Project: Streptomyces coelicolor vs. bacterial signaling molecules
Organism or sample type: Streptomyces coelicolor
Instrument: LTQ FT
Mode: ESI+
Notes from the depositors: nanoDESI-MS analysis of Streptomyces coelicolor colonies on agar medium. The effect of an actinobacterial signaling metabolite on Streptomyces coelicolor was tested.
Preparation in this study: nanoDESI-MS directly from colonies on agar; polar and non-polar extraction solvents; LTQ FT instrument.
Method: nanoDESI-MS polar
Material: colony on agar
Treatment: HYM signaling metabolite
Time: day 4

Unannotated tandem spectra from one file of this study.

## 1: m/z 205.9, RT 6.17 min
[75.9 = 174 | 129.9 = 33 | 159.0 = 28 | 187.0 = 501 | 188.0 = 999 | 189.0 = 98]

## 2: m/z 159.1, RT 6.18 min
[69.9 = 999 | 73.2 = 59 | 87.1 = 194 | 98.1 = 49 | 100.0 = 29 | 101.7 = 108 | 113.0 = 28 | 130.1 = 20 | 130.9 = 52 | 132.0 = 192 | 132.9 = 131 | 141.0 = 135 | 142.1 = 343 | 143.1 = 92]

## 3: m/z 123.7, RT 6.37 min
[69.8 = 126 | 73.9 = 156 | 80.8 = 208 | 81.8 = 704 | 94.9 = 489 | 95.8 = 113 | 99.9 = 252 | 104.7 = 655 | 105.9 = 384 | 106.8 = 161 | 111.1 = 240 | 113.4 = 999 | 114.0 = 132 | 114.5 = 175]

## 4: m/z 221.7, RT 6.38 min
[90.8 = 121 | 103.9 = 999 | 116.9 = 52 | 117.9 = 53 | 163.0 = 62 | 175.0 = 138 | 176.1 = 60 | 177.0 = 141 | 193.1 = 63 | 202.9 = 576 | 204.0 = 177 | 205.1 = 60 | 209.6 = 65 | 212.4 = 49]

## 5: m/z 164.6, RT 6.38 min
[94.9 = 153 | 119.0 = 151 | 119.9 = 368 | 120.9 = 125 | 121.9 = 710 | 123.0 = 151 | 136.0 = 148 | 137.0 = 180 | 142.9 = 324 | 143.5 = 126 | 145.9 = 999 | 146.9 = 580 | 151.6 = 180 | 152.3 = 219]

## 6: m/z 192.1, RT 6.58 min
[61.9 = 49 | 62.8 = 28 | 118.0 = 31 | 122.8 = 639 | 124.8 = 22 | 145.0 = 25 | 146.9 = 25 | 149.8 = 62 | 162.0 = 56 | 173.0 = 505 | 173.9 = 999 | 174.9 = 205 | 179.5 = 23 | 183.0 = 132]

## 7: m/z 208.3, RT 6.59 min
[120.9 = 81 | 122.7 = 347 | 124.9 = 62 | 140.0 = 674 | 143.9 = 67 | 161.9 = 117 | 164.0 = 61 | 166.0 = 117 | 179.0 = 77 | 181.0 = 337 | 189.0 = 269 | 189.9 = 999 | 190.9 = 282 | 191.9 = 166]

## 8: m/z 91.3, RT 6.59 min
[58.9 = 59 | 61.9 = 252 | 72.0 = 999 | 73.0 = 307 | 78.8 = 130 | 88.3 = 50 | 88.9 = 149]

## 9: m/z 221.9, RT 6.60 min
[90.8 = 103 | 104.0 = 999 | 118.0 = 63 | 163.0 = 52 | 174.9 = 200 | 176.0 = 125 | 177.1 = 133 | 193.1 = 38 | 200.6 = 39 | 203.0 = 622 | 204.0 = 246 | 205.0 = 124 | 210.0 = 84 | 213.1 = 46]

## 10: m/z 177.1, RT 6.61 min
[109.1 = 187 | 117.0 = 888 | 118.1 = 501 | 119.1 = 148 | 122.0 = 201 | 129.0 = 72 | 133.0 = 81 | 148.1 = 130 | 148.9 = 101 | 149.9 = 80 | 158.0 = 456 | 159.0 = 143 | 161.0 = 382 | 162.0 = 999]

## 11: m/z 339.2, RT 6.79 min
[156.0 = 46 | 170.0 = 40 | 184.1 = 42 | 191.1 = 43 | 198.1 = 55 | 212.1 = 57 | 226.2 = 65 | 240.2 = 59 | 254.2 = 71 | 268.2 = 55 | 303.3 = 490 | 304.3 = 81 | 321.2 = 999 | 322.2 = 155]

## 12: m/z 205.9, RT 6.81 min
[75.8 = 171 | 129.9 = 29 | 158.9 = 29 | 187.0 = 442 | 187.9 = 999 | 188.9 = 95]

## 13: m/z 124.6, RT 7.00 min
[74.0 = 41 | 79.9 = 29 | 80.9 = 66 | 81.8 = 45 | 82.9 = 109 | 95.9 = 47 | 96.9 = 71 | 100.9 = 52 | 106.0 = 66 | 106.9 = 999 | 111.9 = 123 | 112.6 = 62 | 114.3 = 96 | 118.2 = 28]

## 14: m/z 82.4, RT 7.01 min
[60.9 = 319 | 69.8 = 999 | 78.8 = 546]

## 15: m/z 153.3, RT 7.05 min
[108.9 = 194 | 109.8 = 642 | 110.9 = 849 | 111.8 = 999 | 123.9 = 151 | 125.0 = 280 | 128.8 = 251 | 129.8 = 332 | 131.9 = 136 | 133.9 = 973 | 134.9 = 984 | 135.9 = 244 | 140.5 = 164 | 143.6 = 184]

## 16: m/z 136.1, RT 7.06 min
[56.9 = 61 | 62.8 = 39 | 79.0 = 176 | 85.0 = 129 | 88.9 = 257 | 90.9 = 168 | 92.9 = 249 | 94.0 = 151 | 94.9 = 34 | 106.1 = 34 | 107.0 = 999 | 107.9 = 426 | 117.0 = 284 | 119.0 = 50]

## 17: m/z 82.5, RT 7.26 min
[60.9 = 235 | 69.9 = 999 | 70.4 = 29 | 78.9 = 580]

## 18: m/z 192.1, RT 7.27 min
[61.9 = 52 | 62.8 = 20 | 117.9 = 58 | 122.8 = 729 | 124.8 = 28 | 145.0 = 21 | 149.8 = 64 | 161.9 = 61 | 163.9 = 22 | 173.0 = 458 | 173.9 = 999 | 174.9 = 212 | 182.9 = 107]

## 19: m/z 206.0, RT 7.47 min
[75.9 = 155 | 129.9 = 30 | 159.0 = 29 | 187.0 = 471 | 188.0 = 999 | 189.0 = 49]

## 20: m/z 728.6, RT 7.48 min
[319.2 = 741 | 401.2 = 543 | 411.3 = 999 | 513.1 = 125 | 519.3 = 296 | 529.4 = 444 | 547.1 = 103 | 611.4 = 622 | 660.9 = 161 | 671.0 = 92 | 682.9 = 118 | 709.3 = 130 | 710.2 = 142 | 711.5 = 154]

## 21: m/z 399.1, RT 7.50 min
[207.0 = 147 | 250.1 = 294 | 261.0 = 61 | 269.9 = 89 | 283.2 = 53 | 284.0 = 51 | 298.0 = 146 | 313.9 = 137 | 329.8 = 87 | 330.9 = 69 | 354.1 = 56 | 380.2 = 194 | 381.1 = 270 | 381.9 = 999]

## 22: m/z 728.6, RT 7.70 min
[319.2 = 999 | 401.3 = 732 | 409.3 = 270 | 411.3 = 718 | 513.1 = 284 | 527.4 = 290 | 529.5 = 676 | 609.4 = 408 | 610.4 = 210 | 611.4 = 670 | 682.0 = 339 | 709.1 = 295 | 710.1 = 596 | 711.1 = 620]

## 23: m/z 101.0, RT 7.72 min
[54.8 = 93 | 55.9 = 187 | 56.9 = 38 | 57.9 = 60 | 58.8 = 75 | 59.8 = 22 | 71.9 = 206 | 73.0 = 74 | 80.5 = 24 | 82.0 = 88 | 82.8 = 999 | 84.0 = 141 | 89.4 = 219]

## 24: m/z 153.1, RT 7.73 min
[108.9 = 76 | 109.8 = 395 | 110.9 = 999 | 111.8 = 500 | 124.0 = 70 | 125.0 = 81 | 128.8 = 286 | 129.8 = 237 | 134.0 = 480 | 134.9 = 499 | 135.8 = 78 | 140.3 = 179 | 141.1 = 90 | 143.4 = 98]

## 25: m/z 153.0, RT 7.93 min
[105.9 = 66 | 109.9 = 381 | 110.8 = 999 | 111.8 = 203 | 123.9 = 72 | 125.0 = 71 | 128.8 = 328 | 129.8 = 84 | 134.0 = 448 | 134.9 = 604 | 136.0 = 66 | 140.2 = 244 | 140.8 = 84 | 142.9 = 60]

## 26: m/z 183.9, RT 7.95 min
[104.9 = 110 | 108.9 = 311 | 113.0 = 89 | 136.9 = 272 | 137.9 = 235 | 141.8 = 175 | 154.9 = 418 | 155.9 = 97 | 160.4 = 121 | 164.9 = 954 | 166.0 = 999 | 171.3 = 303 | 173.9 = 119 | 174.5 = 292]

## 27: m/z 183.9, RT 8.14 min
[68.8 = 114 | 104.8 = 130 | 109.1 = 464 | 137.0 = 352 | 137.9 = 213 | 141.8 = 121 | 153.8 = 120 | 155.0 = 448 | 164.9 = 999 | 166.0 = 867 | 167.0 = 106 | 171.4 = 213 | 173.9 = 102 | 174.4 = 263]

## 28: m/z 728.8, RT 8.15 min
[319.2 = 999 | 401.2 = 730 | 411.3 = 849 | 513.1 = 68 | 519.4 = 333 | 528.9 = 84 | 529.4 = 588 | 609.5 = 72 | 611.4 = 794 | 643.8 = 83 | 660.9 = 76 | 682.1 = 68 | 710.2 = 187 | 711.3 = 126]

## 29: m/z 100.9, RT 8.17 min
[54.8 = 73 | 56.0 = 215 | 56.9 = 39 | 58.9 = 75 | 68.9 = 30 | 71.9 = 114 | 73.0 = 174 | 81.9 = 160 | 82.8 = 999 | 84.0 = 126 | 89.4 = 136]

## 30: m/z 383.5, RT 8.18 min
[191.0 = 38 | 203.0 = 999 | 235.1 = 28 | 263.9 = 28 | 269.1 = 44 | 323.0 = 28 | 323.9 = 124 | 335.8 = 40 | 338.0 = 44 | 339.9 = 54 | 364.1 = 68 | 365.1 = 136 | 366.0 = 237 | 367.1 = 62]

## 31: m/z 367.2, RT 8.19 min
[172.2 = 37 | 174.9 = 303 | 204.0 = 49 | 207.7 = 50 | 214.0 = 999 | 230.1 = 62 | 284.4 = 54 | 322.1 = 62 | 324.1 = 61 | 337.9 = 140 | 348.2 = 131 | 349.2 = 80 | 350.2 = 37 | 351.1 = 36]

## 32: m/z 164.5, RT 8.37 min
[94.9 = 105 | 118.9 = 78 | 119.9 = 175 | 120.9 = 78 | 121.9 = 544 | 122.9 = 87 | 136.0 = 145 | 137.0 = 79 | 142.9 = 736 | 143.5 = 390 | 145.9 = 999 | 146.9 = 500 | 151.8 = 644 | 152.5 = 430]

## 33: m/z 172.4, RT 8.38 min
[85.0 = 44 | 112.0 = 41 | 125.9 = 101 | 126.9 = 48 | 129.0 = 31 | 130.0 = 127 | 131.1 = 73 | 136.9 = 117 | 145.1 = 44 | 151.0 = 292 | 152.9 = 144 | 154.0 = 365 | 154.9 = 999 | 159.8 = 438]

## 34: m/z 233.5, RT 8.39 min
[96.7 = 632 | 103.9 = 102 | 118.0 = 180 | 164.9 = 93 | 172.9 = 174 | 175.0 = 87 | 187.1 = 335 | 188.1 = 166 | 205.0 = 377 | 209.8 = 85 | 214.1 = 150 | 215.0 = 999 | 216.0 = 216 | 223.7 = 161]

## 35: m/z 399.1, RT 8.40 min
[206.9 = 90 | 230.0 = 98 | 250.0 = 999 | 261.1 = 126 | 269.9 = 88 | 283.0 = 133 | 284.0 = 106 | 298.0 = 514 | 299.1 = 98 | 309.0 = 87 | 354.0 = 112 | 380.1 = 362 | 381.0 = 424 | 382.0 = 863]

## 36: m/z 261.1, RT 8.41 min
[189.1 = 999 | 189.9 = 243 | 212.0 = 23 | 215.1 = 236]

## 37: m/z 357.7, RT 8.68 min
[188.8 = 191 | 197.2 = 40 | 210.1 = 24 | 227.3 = 28 | 269.0 = 23 | 287.2 = 69 | 288.9 = 908 | 290.1 = 78 | 313.0 = 25 | 321.3 = 112 | 329.2 = 38 | 338.4 = 274 | 339.3 = 999 | 340.3 = 356]

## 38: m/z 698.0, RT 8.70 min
[222.1 = 22 | 345.1 = 25 | 463.3 = 53 | 532.5 = 27 | 570.4 = 21 | 636.7 = 22 | 651.5 = 30 | 669.5 = 26 | 678.6 = 941 | 679.7 = 999 | 680.7 = 550 | 681.7 = 375]

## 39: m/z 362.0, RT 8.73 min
[180.9 = 149 | 213.9 = 999 | 214.9 = 89 | 226.0 = 304 | 246.1 = 95 | 271.0 = 183 | 292.8 = 109 | 293.9 = 158 | 300.8 = 467 | 326.1 = 267 | 338.2 = 210 | 343.1 = 611 | 344.1 = 503 | 351.9 = 147]

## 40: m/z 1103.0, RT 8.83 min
[986.8 = 325 | 1017.1 = 177 | 1028.3 = 216 | 1037.7 = 202 | 1043.5 = 999 | 1044.3 = 232 | 1055.8 = 169 | 1058.9 = 214 | 1061.6 = 307 | 1069.6 = 586 | 1071.4 = 203 | 1080.6 = 169 | 1083.6 = 373 | 1084.4 = 413]

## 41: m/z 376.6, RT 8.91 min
[140.0 = 89 | 156.0 = 106 | 229.9 = 999 | 243.2 = 41 | 244.9 = 112 | 278.0 = 50 | 292.0 = 81 | 308.0 = 107 | 327.2 = 100 | 332.1 = 258 | 357.1 = 43 | 358.1 = 274 | 359.1 = 282 | 360.1 = 39]

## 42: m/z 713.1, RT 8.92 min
[319.2 = 477 | 395.2 = 347 | 593.5 = 394 | 595.3 = 464 | 611.4 = 382 | 628.0 = 726 | 643.9 = 575 | 665.7 = 497 | 667.0 = 373 | 669.2 = 356 | 693.3 = 471 | 694.1 = 999 | 695.1 = 669 | 696.1 = 461]

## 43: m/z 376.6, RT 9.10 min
[129.0 = 39 | 140.1 = 94 | 155.9 = 156 | 229.9 = 999 | 245.1 = 44 | 262.1 = 41 | 293.0 = 35 | 308.0 = 116 | 331.0 = 93 | 332.2 = 92 | 357.0 = 43 | 357.9 = 103 | 359.0 = 91 | 360.1 = 75]

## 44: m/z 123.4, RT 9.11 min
[57.0 = 95 | 66.9 = 88 | 69.9 = 109 | 74.0 = 185 | 78.9 = 92 | 81.0 = 999 | 81.9 = 448 | 94.9 = 556 | 104.9 = 436 | 106.0 = 192 | 110.8 = 143 | 111.4 = 165 | 112.0 = 94 | 113.5 = 157]

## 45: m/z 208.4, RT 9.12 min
[120.8 = 49 | 122.7 = 81 | 124.8 = 172 | 137.0 = 23 | 139.9 = 999 | 143.9 = 65 | 152.8 = 20 | 163.0 = 24 | 181.0 = 38 | 189.1 = 37 | 189.9 = 785 | 190.9 = 231 | 191.9 = 35]

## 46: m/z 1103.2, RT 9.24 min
[986.9 = 679 | 987.5 = 411 | 988.0 = 233 | 1028.9 = 277 | 1043.1 = 440 | 1043.8 = 999 | 1045.7 = 159 | 1060.5 = 427 | 1069.6 = 633 | 1070.2 = 318 | 1077.3 = 390 | 1083.8 = 746 | 1084.7 = 585 | 1085.8 = 711]

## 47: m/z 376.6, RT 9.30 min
[140.1 = 127 | 156.0 = 119 | 229.9 = 999 | 244.1 = 37 | 247.8 = 33 | 262.0 = 49 | 292.0 = 36 | 308.0 = 102 | 332.1 = 112 | 333.0 = 33 | 357.1 = 72 | 358.0 = 131 | 359.2 = 138 | 360.1 = 59]

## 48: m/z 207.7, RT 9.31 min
[109.9 = 30 | 121.0 = 70 | 122.7 = 920 | 123.9 = 21 | 139.9 = 706 | 144.1 = 61 | 162.0 = 35 | 164.0 = 23 | 179.0 = 27 | 189.0 = 136 | 189.9 = 999 | 190.9 = 147 | 198.7 = 21 | 199.4 = 31]

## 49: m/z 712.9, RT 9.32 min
[319.2 = 999 | 395.3 = 613 | 401.2 = 507 | 513.3 = 618 | 595.3 = 719 | 611.3 = 206 | 628.0 = 780 | 629.1 = 233 | 643.8 = 519 | 644.8 = 266 | 665.1 = 215 | 667.0 = 265 | 694.1 = 551 | 695.1 = 229]

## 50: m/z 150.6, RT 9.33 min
[102.0 = 32 | 103.9 = 295 | 105.8 = 20 | 109.8 = 340 | 119.8 = 27 | 123.0 = 20 | 127.8 = 126 | 129.9 = 73 | 131.9 = 309 | 132.8 = 999 | 134.0 = 27 | 139.1 = 22]

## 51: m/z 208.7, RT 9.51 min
[120.8 = 50 | 122.8 = 42 | 124.8 = 97 | 139.9 = 999 | 143.9 = 50 | 165.9 = 23 | 167.0 = 24 | 181.0 = 67 | 189.9 = 679 | 190.9 = 221 | 192.1 = 46]

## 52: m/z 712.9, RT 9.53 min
[319.3 = 678 | 395.3 = 623 | 401.3 = 460 | 513.3 = 462 | 575.7 = 366 | 576.8 = 219 | 595.3 = 541 | 627.9 = 999 | 628.9 = 310 | 643.9 = 393 | 644.9 = 375 | 665.9 = 497 | 666.9 = 428 | 694.1 = 375]

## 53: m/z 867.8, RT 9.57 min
[453.1 = 240 | 701.3 = 244 | 782.2 = 339 | 782.9 = 651 | 783.8 = 335 | 793.3 = 315 | 794.1 = 251 | 799.1 = 561 | 800.1 = 259 | 820.8 = 810 | 843.3 = 305 | 844.1 = 279 | 848.9 = 999 | 850.0 = 727]

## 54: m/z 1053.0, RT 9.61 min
[907.0 = 117 | 968.9 = 168 | 970.9 = 159 | 978.6 = 160 | 979.5 = 186 | 985.0 = 171 | 987.5 = 143 | 1005.9 = 140 | 1006.6 = 202 | 1008.8 = 356 | 1009.9 = 999 | 1011.5 = 192 | 1033.8 = 588 | 1035.0 = 517]

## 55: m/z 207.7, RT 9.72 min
[109.9 = 32 | 120.9 = 73 | 122.8 = 599 | 131.1 = 62 | 133.0 = 33 | 137.0 = 29 | 139.9 = 750 | 143.8 = 44 | 162.0 = 39 | 181.9 = 28 | 187.0 = 23 | 189.1 = 159 | 189.9 = 999 | 190.9 = 144]

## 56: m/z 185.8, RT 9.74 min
[130.0 = 56 | 138.9 = 21 | 140.0 = 24 | 141.9 = 23 | 151.0 = 36 | 154.9 = 67 | 158.0 = 66 | 166.9 = 486 | 167.9 = 999 | 168.9 = 946]

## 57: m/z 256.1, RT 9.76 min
[118.0 = 356 | 158.8 = 412 | 171.1 = 255 | 185.2 = 310 | 194.2 = 325 | 195.1 = 305 | 210.3 = 250 | 212.1 = 427 | 213.1 = 552 | 227.0 = 398 | 228.1 = 597 | 237.2 = 527 | 238.1 = 999 | 240.1 = 390]

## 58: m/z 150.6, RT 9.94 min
[92.9 = 41 | 103.9 = 224 | 109.0 = 24 | 109.8 = 193 | 119.8 = 30 | 123.0 = 23 | 127.8 = 81 | 130.0 = 46 | 131.9 = 231 | 132.9 = 999 | 133.8 = 20]

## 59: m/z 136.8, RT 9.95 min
[69.8 = 154 | 80.9 = 366 | 90.8 = 999 | 92.9 = 183 | 93.9 = 150 | 95.0 = 145 | 107.9 = 301 | 108.9 = 359 | 113.0 = 155 | 117.8 = 686 | 118.9 = 567 | 121.9 = 103 | 124.5 = 223 | 125.4 = 128]

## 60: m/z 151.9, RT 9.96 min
[92.9 = 70 | 106.9 = 51 | 109.0 = 65 | 109.9 = 999 | 110.8 = 103 | 123.0 = 41 | 127.8 = 321 | 128.8 = 32 | 130.5 = 94 | 133.0 = 611 | 133.9 = 96 | 135.0 = 50 | 139.3 = 322 | 141.9 = 34]

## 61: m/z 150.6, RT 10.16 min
[101.9 = 29 | 103.9 = 311 | 105.8 = 26 | 109.8 = 176 | 119.8 = 47 | 127.8 = 71 | 129.9 = 69 | 131.9 = 309 | 132.8 = 999]

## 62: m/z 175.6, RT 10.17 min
[59.8 = 172 | 111.9 = 128 | 114.9 = 33 | 116.0 = 129 | 128.9 = 212 | 130.0 = 157 | 130.9 = 43 | 139.9 = 60 | 157.0 = 999 | 157.9 = 472 | 158.9 = 936 | 163.7 = 48 | 166.0 = 40 | 166.5 = 32]

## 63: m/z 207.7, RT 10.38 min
[109.8 = 25 | 117.8 = 24 | 120.8 = 64 | 122.8 = 593 | 131.0 = 56 | 137.0 = 37 | 140.0 = 672 | 144.0 = 25 | 161.0 = 24 | 162.0 = 28 | 163.0 = 24 | 189.0 = 249 | 189.9 = 999 | 190.8 = 135]

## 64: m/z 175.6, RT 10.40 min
[59.9 = 138 | 105.9 = 39 | 111.9 = 80 | 114.9 = 47 | 115.9 = 140 | 128.9 = 233 | 130.0 = 157 | 132.9 = 60 | 133.9 = 38 | 140.0 = 91 | 147.0 = 58 | 157.0 = 999 | 158.0 = 395 | 159.0 = 584]

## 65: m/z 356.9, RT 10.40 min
[164.8 = 542 | 166.0 = 135 | 188.7 = 132 | 229.9 = 217 | 241.0 = 232 | 246.0 = 269 | 267.0 = 122 | 288.0 = 555 | 288.9 = 371 | 312.1 = 140 | 327.0 = 122 | 338.0 = 833 | 339.1 = 999 | 340.1 = 165]

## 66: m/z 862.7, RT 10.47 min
[726.8 = 391 | 778.0 = 559 | 779.0 = 636 | 789.2 = 427 | 793.9 = 627 | 794.8 = 467 | 815.8 = 999 | 816.8 = 886 | 838.8 = 725 | 839.6 = 351 | 843.2 = 601 | 844.0 = 865 | 844.9 = 887 | 845.9 = 408]

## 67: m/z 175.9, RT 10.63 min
[59.8 = 154 | 111.9 = 92 | 114.9 = 48 | 115.9 = 129 | 128.9 = 168 | 129.9 = 151 | 130.9 = 25 | 133.0 = 39 | 140.0 = 69 | 147.1 = 40 | 157.0 = 999 | 157.9 = 399 | 159.0 = 803 | 163.3 = 22]

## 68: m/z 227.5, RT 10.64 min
[83.8 = 84 | 90.9 = 69 | 98.0 = 38 | 151.9 = 120 | 158.8 = 999 | 159.9 = 39 | 166.9 = 40 | 175.1 = 93 | 185.8 = 78 | 193.1 = 171 | 203.8 = 47 | 209.0 = 642 | 210.0 = 367 | 211.1 = 305]

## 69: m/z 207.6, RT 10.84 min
[120.9 = 70 | 122.8 = 572 | 131.0 = 64 | 136.9 = 30 | 139.9 = 453 | 144.0 = 25 | 161.9 = 33 | 165.9 = 21 | 186.5 = 32 | 189.0 = 276 | 189.9 = 999 | 190.9 = 90 | 195.5 = 21 | 199.1 = 51]

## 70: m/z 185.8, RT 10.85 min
[130.0 = 33 | 138.9 = 23 | 140.9 = 21 | 154.9 = 47 | 157.0 = 24 | 158.0 = 43 | 166.9 = 446 | 167.9 = 999 | 168.9 = 126]

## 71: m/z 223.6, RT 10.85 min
[133.8 = 68 | 149.0 = 27 | 176.9 = 999 | 178.1 = 53 | 195.1 = 23 | 196.1 = 22 | 205.0 = 109 | 205.9 = 412 | 207.0 = 102 | 210.8 = 59]

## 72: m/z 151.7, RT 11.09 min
[80.9 = 22 | 105.0 = 25 | 109.0 = 38 | 109.8 = 999 | 110.9 = 41 | 123.0 = 29 | 127.8 = 316 | 130.4 = 124 | 133.0 = 134 | 133.9 = 67 | 135.0 = 22 | 139.3 = 356 | 142.0 = 30]

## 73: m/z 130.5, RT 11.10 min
[85.0 = 99 | 100.9 = 33 | 109.8 = 383 | 112.3 = 28 | 118.8 = 999 | 121.3 = 491 | 122.0 = 32 | 124.4 = 44 | 127.8 = 284 | 128.5 = 27 | 130.5 = 52]

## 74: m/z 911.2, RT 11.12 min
[568.0 = 147 | 687.9 = 194 | 826.9 = 306 | 843.0 = 270 | 849.8 = 274 | 863.9 = 324 | 864.8 = 585 | 867.8 = 282 | 877.0 = 216 | 888.2 = 305 | 891.8 = 400 | 892.5 = 433 | 893.2 = 438 | 894.1 = 999]

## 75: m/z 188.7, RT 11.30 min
[59.9 = 42 | 95.9 = 39 | 123.9 = 999 | 124.9 = 48 | 125.9 = 71 | 129.0 = 105 | 130.0 = 64 | 143.0 = 131 | 146.0 = 37 | 158.0 = 24 | 169.9 = 218 | 171.0 = 570 | 172.0 = 28]

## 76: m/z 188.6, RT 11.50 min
[59.9 = 37 | 95.8 = 40 | 123.9 = 999 | 124.9 = 45 | 125.9 = 70 | 129.0 = 122 | 130.0 = 72 | 142.9 = 123 | 146.0 = 34 | 146.9 = 22 | 157.9 = 26 | 169.9 = 211 | 170.9 = 567 | 171.9 = 20]

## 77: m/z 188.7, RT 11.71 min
[59.9 = 36 | 95.8 = 37 | 123.9 = 999 | 125.0 = 46 | 125.9 = 45 | 128.9 = 79 | 129.9 = 68 | 143.0 = 97 | 146.0 = 39 | 146.9 = 22 | 169.9 = 194 | 171.0 = 533 | 172.0 = 29]

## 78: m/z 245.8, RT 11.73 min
[120.0 = 369 | 147.0 = 150 | 147.9 = 157 | 156.0 = 159 | 176.8 = 292 | 181.0 = 999 | 182.0 = 107 | 200.0 = 85 | 202.0 = 424 | 204.0 = 96 | 217.0 = 743 | 227.0 = 731 | 228.0 = 713 | 229.1 = 95]

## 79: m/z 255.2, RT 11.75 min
[97.0 = 21 | 115.0 = 76 | 179.9 = 98 | 187.1 = 23 | 188.8 = 90 | 197.7 = 53 | 210.0 = 22 | 210.8 = 25 | 232.1 = 292 | 232.6 = 64 | 238.6 = 150 | 246.0 = 999 | 246.6 = 450]

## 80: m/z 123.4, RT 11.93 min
[66.9 = 153 | 70.0 = 287 | 79.0 = 169 | 80.0 = 218 | 80.9 = 999 | 81.9 = 485 | 94.9 = 440 | 102.3 = 220 | 104.9 = 425 | 110.8 = 223 | 111.3 = 176 | 113.2 = 288 | 113.9 = 154 | 114.4 = 195]

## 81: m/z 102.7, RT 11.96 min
[55.8 = 999 | 58.0 = 97 | 59.0 = 70 | 73.8 = 391 | 74.9 = 62 | 81.4 = 274 | 83.9 = 959 | 84.8 = 325 | 87.9 = 181 | 90.3 = 491 | 99.0 = 31]

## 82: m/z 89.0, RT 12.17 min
[69.9 = 624 | 70.9 = 999 | 71.9 = 833 | 76.8 = 195]

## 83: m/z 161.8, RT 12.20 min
[59.9 = 321 | 83.9 = 132 | 89.9 = 472 | 97.9 = 110 | 101.9 = 83 | 102.9 = 240 | 104.9 = 65 | 115.0 = 583 | 116.0 = 109 | 118.9 = 97 | 129.9 = 171 | 132.9 = 663 | 143.0 = 999 | 143.9 = 947]

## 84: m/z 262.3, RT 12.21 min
[85.9 = 124 | 124.7 = 58 | 129.0 = 39 | 131.9 = 999 | 135.9 = 217 | 147.0 = 110 | 155.0 = 38 | 192.8 = 56 | 201.0 = 34 | 226.2 = 36 | 233.1 = 260 | 243.0 = 234 | 244.1 = 455 | 245.0 = 158]

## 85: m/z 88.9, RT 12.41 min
[58.9 = 38 | 64.9 = 27 | 69.8 = 821 | 70.8 = 999 | 71.9 = 561 | 85.8 = 33 | 86.4 = 29]

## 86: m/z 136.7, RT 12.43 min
[80.8 = 146 | 90.8 = 528 | 92.9 = 61 | 95.0 = 155 | 98.9 = 58 | 107.9 = 292 | 108.9 = 286 | 118.1 = 359 | 118.9 = 999 | 120.0 = 96 | 122.0 = 124 | 123.9 = 198 | 124.5 = 363 | 133.4 = 63]

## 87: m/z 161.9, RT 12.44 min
[59.9 = 191 | 83.9 = 63 | 89.9 = 304 | 97.9 = 72 | 101.8 = 64 | 102.9 = 146 | 115.0 = 331 | 115.9 = 132 | 129.9 = 97 | 132.9 = 396 | 133.9 = 51 | 142.9 = 577 | 143.9 = 999 | 145.0 = 42]

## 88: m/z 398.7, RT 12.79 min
[173.1 = 107 | 215.2 = 110 | 243.2 = 179 | 257.3 = 124 | 287.2 = 111 | 301.2 = 108 | 327.4 = 126 | 329.2 = 166 | 330.1 = 185 | 352.3 = 149 | 379.3 = 636 | 380.3 = 999 | 381.2 = 582 | 382.3 = 182]

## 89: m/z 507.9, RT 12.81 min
[296.3 = 575 | 310.3 = 570 | 324.3 = 592 | 338.3 = 660 | 352.4 = 723 | 366.4 = 715 | 380.4 = 684 | 394.4 = 631 | 408.4 = 594 | 422.5 = 592 | 436.4 = 567 | 488.5 = 999 | 489.5 = 714 | 490.5 = 520]

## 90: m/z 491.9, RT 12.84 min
[296.2 = 77 | 310.3 = 75 | 322.3 = 93 | 336.3 = 92 | 350.4 = 97 | 364.3 = 85 | 378.4 = 88 | 392.4 = 93 | 406.4 = 105 | 420.4 = 80 | 434.4 = 91 | 472.4 = 999 | 473.4 = 523 | 474.5 = 280]

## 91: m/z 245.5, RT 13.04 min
[108.8 = 132 | 119.9 = 71 | 129.0 = 72 | 147.0 = 301 | 155.9 = 64 | 176.7 = 661 | 181.0 = 226 | 198.1 = 65 | 201.0 = 50 | 202.0 = 70 | 217.0 = 181 | 226.1 = 317 | 227.0 = 999 | 228.0 = 241]
